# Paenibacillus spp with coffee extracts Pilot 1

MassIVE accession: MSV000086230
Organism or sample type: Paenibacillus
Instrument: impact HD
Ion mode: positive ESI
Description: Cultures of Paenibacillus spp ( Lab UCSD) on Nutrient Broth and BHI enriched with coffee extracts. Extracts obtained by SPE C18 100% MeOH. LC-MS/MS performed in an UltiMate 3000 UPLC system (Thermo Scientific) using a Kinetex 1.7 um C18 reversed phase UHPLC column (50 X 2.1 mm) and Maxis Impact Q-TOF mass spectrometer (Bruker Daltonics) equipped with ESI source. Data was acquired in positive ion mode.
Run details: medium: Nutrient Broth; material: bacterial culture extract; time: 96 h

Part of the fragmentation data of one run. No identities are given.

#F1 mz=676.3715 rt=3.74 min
70.0218 | 136
86.0567 | 165
120.0480 | 504
129.0703 | 139
136.0451 | 149
147.0497 | 173
155.0516 | 120
176.0809 | 411
217.1119 | 267
229.1343 | 999
230.1360 | 132
245.1100 | 155
273.1436 | 777
301.1393 | 440
302.1414 | 193
448.2172 | 432
449.2191 | 168
676.3735 | 221

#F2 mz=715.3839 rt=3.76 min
86.0577 | 106
120.0472 | 329
129.0702 | 135
130.0341 | 135
144.0506 | 134
186.0666 | 801
211.0857 | 151
215.0955 | 348
217.1119 | 106
229.1341 | 999
230.1366 | 172
245.1086 | 93
312.1574 | 229
340.1540 | 106
358.1637 | 145
487.2265 | 199
586.3210 | 101
715.3824 | 171

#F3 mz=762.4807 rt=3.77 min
70.0231 | 124
86.0571 | 61
120.0472 | 55
183.1239 | 440
184.1270 | 50
211.1231 | 159
229.1347 | 999
230.1370 | 164
324.1782 | 100
393.2404 | 99
421.2374 | 284
422.2415 | 88
439.2852 | 178
440.2898 | 36
506.3276 | 67
507.3322 | 37
534.3268 | 69
535.3321 | 45

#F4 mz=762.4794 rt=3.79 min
70.0223 | 162
86.0580 | 93
120.0476 | 81
129.0718 | 88
136.0450 | 74
155.0535 | 73
183.1244 | 538
211.1213 | 193
226.0966 | 96
229.1349 | 999
230.1386 | 166
324.1790 | 84
325.1839 | 55
393.2417 | 79
421.2353 | 352
422.2390 | 79
439.2849 | 97
534.3289 | 59

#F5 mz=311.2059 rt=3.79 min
70.0225 | 107
84.0408 | 96
98.9392 | 104
110.0367 | 188
116.9524 | 67
120.0478 | 127
129.0696 | 81
130.0344 | 63
155.0516 | 54
167.0326 | 317
179.0554 | 61
185.0470 | 999
186.0499 | 97
195.0310 | 141
213.0449 | 230
235.0991 | 69
266.1111 | 73
311.2025 | 75

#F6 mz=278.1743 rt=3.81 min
91.0158 | 494
105.0340 | 490
115.0202 | 146
117.0360 | 651
129.0379 | 251
155.0571 | 377
178.0520 | 335
179.0597 | 379
191.0614 | 999
192.0670 | 284
193.0764 | 158
203.0626 | 355
204.0701 | 364
205.0780 | 521
217.0799 | 137
218.0875 | 710
233.1123 | 649
278.1739 | 263

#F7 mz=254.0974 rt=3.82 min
84.0413 | 129
86.0219 | 66
98.9387 | 168
110.0366 | 220
112.0517 | 80
116.9534 | 194
118.0303 | 89
120.0484 | 114
124.9629 | 68
129.0710 | 118
130.0333 | 999
131.0371 | 205
134.9656 | 66
135.0837 | 75
142.9711 | 152
147.0924 | 76
189.9907 | 81
222.0205 | 66

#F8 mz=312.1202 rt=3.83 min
70.0216 | 65
84.0417 | 65
95.0478 | 44
98.9373 | 57
110.0360 | 105
120.0480 | 83
130.0340 | 149
140.0195 | 56
167.0329 | 379
168.0356 | 53
179.0561 | 51
185.0460 | 999
186.0498 | 212
195.0312 | 115
195.0647 | 52
213.0449 | 334
214.0508 | 49
266.1111 | 51

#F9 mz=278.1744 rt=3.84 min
91.0158 | 493
105.0340 | 568
115.0198 | 168
117.0360 | 654
129.0379 | 234
155.0569 | 406
178.0524 | 326
179.0596 | 386
191.0616 | 999
192.0674 | 270
193.0762 | 145
203.0625 | 371
204.0698 | 362
205.0782 | 540
217.0799 | 145
218.0877 | 664
233.1128 | 585
278.1740 | 217

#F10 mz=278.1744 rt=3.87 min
91.0160 | 481
105.0339 | 509
115.0198 | 154
117.0360 | 644
129.0377 | 226
155.0573 | 351
178.0521 | 314
179.0594 | 359
191.0614 | 999
192.0671 | 271
193.0763 | 181
203.0628 | 326
204.0699 | 366
205.0783 | 524
217.0802 | 147
218.0872 | 627
233.1128 | 581
278.1740 | 238

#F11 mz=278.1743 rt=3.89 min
91.0157 | 539
105.0341 | 570
115.0201 | 161
117.0358 | 645
129.0375 | 262
155.0571 | 347
178.0518 | 306
179.0600 | 344
191.0616 | 999
192.0674 | 307
193.0771 | 139
203.0626 | 358
204.0698 | 348
205.0779 | 569
217.0806 | 178
218.0878 | 689
233.1122 | 577
278.1741 | 218

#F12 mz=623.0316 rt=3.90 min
289.9286 | 72
331.9420 | 134
333.1897 | 52
351.9496 | 82
353.9452 | 51
373.9544 | 50
393.9619 | 240
395.9587 | 48
413.9695 | 169
415.9654 | 129
455.9813 | 216
457.9771 | 59
475.9890 | 231
477.9839 | 405
540.0033 | 999
541.0060 | 93
558.0138 | 318
623.0312 | 800
